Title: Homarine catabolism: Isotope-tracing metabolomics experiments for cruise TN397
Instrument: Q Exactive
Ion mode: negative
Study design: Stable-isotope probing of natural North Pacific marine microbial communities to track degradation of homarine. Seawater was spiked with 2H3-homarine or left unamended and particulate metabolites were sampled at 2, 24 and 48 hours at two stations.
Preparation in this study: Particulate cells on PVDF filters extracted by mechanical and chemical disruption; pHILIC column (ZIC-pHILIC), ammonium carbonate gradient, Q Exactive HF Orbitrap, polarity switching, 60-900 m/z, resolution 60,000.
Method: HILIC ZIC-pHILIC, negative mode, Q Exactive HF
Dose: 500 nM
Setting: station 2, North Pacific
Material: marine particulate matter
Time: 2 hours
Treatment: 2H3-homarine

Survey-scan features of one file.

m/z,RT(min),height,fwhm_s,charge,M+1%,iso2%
168.0772,18.80,4.9e4,10,-,-,-
178.0729,18.80,4.6e4,13,-,-,-
158.9246,18.83,4.9e5,11,-,-,-
84.0080,18.83,2.0e5,213,-,-,-
61.0359,18.83,1.1e5,23,-,-,-
240.8961,18.83,4.5e4,6,-,-,-
260.8615,18.85,7.6e4,8,-,-,-
99.0077,18.85,4.7e4,11,-,-,-
78.9579,18.86,1.1e5,15,-,-,-
230.1047,18.86,6.7e4,36,-,-,-
112.0142,18.86,6.4e4,51,-,-,-
141.0660,18.86,6.2e4,13,-,-,-
112.0506,18.86,6.0e4,10,-,-,-
69.0163,18.86,5.1e4,15,-,-,-
211.0735,18.86,5.0e4,14,-,-,-
94.0368,18.86,4.6e4,25,-,-,-
138.9313,18.88,1.8e5,10,-,-,-
141.0297,18.89,6.3e4,102,-,-,-
102.9876,18.89,5.3e4,28,-,-,-
137.0711,18.89,5.2e4,18,-,-,-
112.9845,18.92,4.4e4,15,-,-,-
182.0565,18.94,5.5e4,20,-,-,-
199.0735,18.94,5.5e4,16,-,-,-
208.9496,18.94,5.2e4,14,-,-,-
158.0546,18.94,4.7e4,17,-,-,-
76.9868,18.95,5.2e5,5,-,-,-
184.0623,18.95,1.4e5,9,-,-,-
117.0196,18.95,1.0e5,8,-,-,-
213.0738,18.95,8.5e4,23,-,-,-
155.0355,18.95,7.0e4,58,-,-,-
123.0302,18.95,6.2e4,23,-,-,-
80.0242,18.95,5.8e4,69,-,-,-
162.0302,18.95,5.1e4,7,-,-,-
108.0322,18.95,4.8e4,6,-,-,-
232.0841,18.95,4.6e4,16,-,-,-
125.0711,18.95,4.6e4,22,-,-,-
185.0463,18.95,4.5e4,12,-,-,-
204.0887,18.97,7.7e4,27,-,-,-
89.9797,18.97,5.9e4,9,-,-,-
127.0139,18.97,4.9e4,7,-,-,-
103.0390,18.97,4.6e4,49,-,-,-
123.0666,18.97,4.5e4,22,-,-,-
180.0773,18.97,4.4e4,7,-,-,-
145.0974,18.98,5.9e4,19,-,-,-
61.0272,19.00,8.3e4,13,-,-,-
228.0698,19.03,5.2e4,24,-,-,-
214.0805,19.05,8.0e4,23,-,-,-
172.0510,19.08,6.1e4,11,-,-,-
119.0241,19.11,2.1e5,24,-,-,-
117.0193,19.11,1.1e5,18,-,-,-
107.0369,19.11,8.9e4,20,-,-,-
148.0621,19.11,6.4e4,13,-,-,-
68.0243,19.11,5.4e4,29,-,-,-
123.0383,19.11,5.3e4,26,-,-,-
167.0568,19.11,4.6e4,8,-,-,-
208.9496,19.14,4.7e4,11,-,-,-
118.0036,19.14,4.4e4,7,-,-,-
61.0174,19.15,3.4e5,15,-,-,-
134.9810,19.15,2.0e5,122,-,-,-
150.9587,19.17,6.4e4,30,-,-,-
153.0297,19.17,5.7e4,6,-,-,-
147.0556,19.17,5.4e4,67,-,-,-
115.0053,19.17,4.9e4,9,-,-,-
168.0408,19.17,4.6e4,15,-,-,-
156.9423,19.19,4.9e4,15,-,-,-
61.0269,19.22,8.7e4,24,-,-,-
176.0460,19.22,7.6e4,16,-,-,-
93.0276,19.22,6.7e4,90,-,-,-
158.0716,19.22,6.3e4,98,-,-,-
122.0714,19.22,5.3e4,22,-,-,-
164.0570,19.22,5.3e4,8,-,-,-
131.0434,19.22,4.8e4,13,-,-,-
185.0463,19.22,4.4e4,13,-,-,-
61.0166,19.28,5.3e5,14,-,-,-
108.0557,19.28,1.6e5,170,-,-,-
149.0541,19.28,7.1e4,92,-,-,-
112.0506,19.28,6.1e4,11,-,-,-
203.0571,19.28,4.9e4,18,-,-,-
83.9930,19.29,5.7e4,149,-,-,-
66.0166,19.29,5.7e4,14,-,-,-
93.0194,19.29,4.7e4,16,-,-,-
76.0028,19.32,2.6e5,17,-,-,-
116.0244,19.32,2.0e5,25,-,-,-
94.0036,19.32,1.2e5,19,-,-,-
96.0444,19.32,6.6e4,90,-,-,-
228.0697,19.32,5.0e4,16,-,-,-
127.0140,19.32,4.8e4,11,-,-,-
243.1000,19.32,4.5e4,5,-,-,-
125.0540,19.32,4.5e4,7,-,-,-
76.9868,19.34,5.4e5,18,-,-,-
191.0569,19.34,8.7e4,12,-,-,-
164.0652,19.34,5.6e4,86,-,-,-
165.0407,19.36,7.1e4,20,-,-,-
149.0348,19.36,6.5e4,18,-,-,-
89.9797,19.36,5.7e4,8,-,-,-
255.1000,19.36,5.5e4,10,-,-,-
229.0842,19.36,4.5e4,28,-,-,-
132.9834,19.39,5.6e5,40,-,-,-
162.0302,19.39,6.3e4,31,-,-,-
137.0541,19.39,5.5e4,19,-,-,-
148.0620,19.40,7.1e4,21,-,-,-
138.0664,19.42,2.4e5,32,-,-,-
117.0198,19.42,1.3e5,18,-,-,-
61.0368,19.42,6.9e4,6,-,-,-
118.0037,19.42,4.7e4,68,-,-,-
123.0554,19.43,4.8e5,58,-,-,-
110.0430,19.43,1.6e5,23,-,-,-
108.0386,19.43,9.4e4,12,-,-,-
141.0660,19.43,7.0e4,58,-,-,-
96.0192,19.43,6.2e4,41,-,-,-
99.0553,19.43,5.4e4,15,-,-,-
188.0937,19.43,5.2e4,19,-,-,-
137.0711,19.43,5.0e4,19,-,-,-
146.0464,19.45,5.1e4,19,-,-,-
61.0023,19.48,2.7e5,6,-,-,-
61.1153,19.48,2.6e5,40,-,-,-
61.0272,19.48,1.0e5,22,-,-,-
61.0053,19.48,5.8e4,18,-,-,-
107.0492,19.49,6.1e4,6,-,-,-
178.0617,19.51,9.5e4,12,-,-,-
132.0387,19.51,6.4e4,17,-,-,-
207.0884,19.51,6.3e4,18,-,-,-
243.0999,19.51,6.0e4,7,-,-,-
185.0463,19.51,5.4e4,29,-,-,-
213.0891,19.51,5.3e4,17,-,-,-
92.0130,19.51,4.5e4,44,-,-,-
203.0570,19.53,5.5e4,50,-,-,-
208.9497,19.54,5.3e4,42,-,-,-
123.0303,19.54,5.1e4,7,-,-,-
214.0807,19.56,1.0e5,25,-,-,-
241.0846,19.60,4.8e4,6,-,-,-
213.0737,19.62,8.0e4,8,-,-,-
61.0368,19.62,6.2e4,7,-,-,-
172.0509,19.63,5.6e4,16,-,-,-
96.0192,19.65,5.7e4,26,-,-,-
205.1595,19.66,6.3e4,66,-,-,-
112.9846,19.68,5.0e4,14,-,-,-
84.0444,19.70,6.3e4,16,-,-,-
125.0711,19.70,5.3e4,14,-,-,-
117.0911,19.70,4.9e4,11,-,-,-
122.0238,19.71,4.4e4,52,-,-,-
61.0174,19.74,5.6e5,11,-,-,-
162.0302,19.74,5.6e4,42,-,-,-
144.0559,19.76,1.8e5,70,-,-,-
228.0890,19.76,8.1e4,7,-,-,-
196.0625,19.76,7.8e4,18,-,-,-
243.1000,19.76,5.8e4,15,-,-,-
146.0463,19.76,4.8e4,11,-,-,-
164.0571,19.76,4.7e4,20,-,-,-
158.0546,19.77,5.0e4,22,-,-,-
214.0809,19.79,7.5e4,17,-,-,-
103.0390,19.79,5.2e4,60,-,-,-
113.0233,19.79,4.6e4,19,-,-,-
115.0048,19.79,4.5e4,7,-,-,-
93.0196,19.82,5.6e4,23,-,-,-
144.0195,19.82,4.6e4,15,-,-,-
173.1038,19.83,3.7e5,19,-,-,-
61.0270,19.83,1.1e5,39,-,-,-
131.0817,19.83,7.6e4,29,-,-,-
61.0011,19.85,4.0e5,15,-,-,-
97.0032,19.85,9.0e4,11,-,-,-
61.0034,19.85,8.7e4,16,-,-,-
61.0431,19.85,5.4e4,9,-,-,-
217.0727,19.85,5.0e4,11,-,-,-
207.9529,19.85,4.6e4,35,-,-,-
76.9902,19.86,4.1e5,304,-,-,-
117.0448,19.86,8.0e4,15,-,-,-
115.0058,19.86,4.4e4,11,-,-,-
105.0447,19.88,5.7e5,37,-,-,-
121.0397,19.88,3.4e5,21,-,-,-
115.0139,19.88,9.1e4,18,-,-,-
180.0773,19.88,9.1e4,7,-,-,-
85.0032,19.88,7.5e4,44,-,-,-
169.0512,19.88,7.2e4,18,-,-,-
155.0356,19.88,7.0e4,7,-,-,-
167.0568,19.88,5.5e4,17,-,-,-
155.0454,19.88,4.9e4,16,-,-,-
177.0412,19.90,6.2e4,37,-,-,-
122.0714,19.90,4.6e4,14,-,-,-
84.0444,19.91,5.3e4,30,-,-,-
150.9587,19.93,7.0e4,16,-,-,-
122.0349,19.94,5.3e5,5,-,-,-
147.0556,19.94,6.0e4,29,-,-,-
214.0807,19.96,8.1e4,28,-,-,-
146.0463,19.96,4.9e4,8,-,-,-
88.0393,19.98,6.0e4,15,-,-,-
61.0175,20.01,3.4e5,10,-,-,-
61.1153,20.02,2.4e5,9,-,-,-
122.0349,20.04,5.6e5,4,-,-,-
123.0554,20.05,3.6e5,44,-,-,-
151.0392,20.07,4.8e4,16,-,-,-
283.2646,20.10,4.8e4,22,-,-,-
93.0196,20.10,4.6e4,16,-,-,-
61.0087,20.15,7.6e4,11,-,-,-
135.0375,20.15,5.1e4,8,-,-,-
230.1047,20.16,5.8e4,23,-,-,-
164.9387,20.16,5.1e4,48,-,-,-
61.0359,20.18,1.3e5,12,-,-,-
153.0662,20.18,4.7e4,11,-,-,-
228.0698,20.18,4.5e4,25,-,-,-
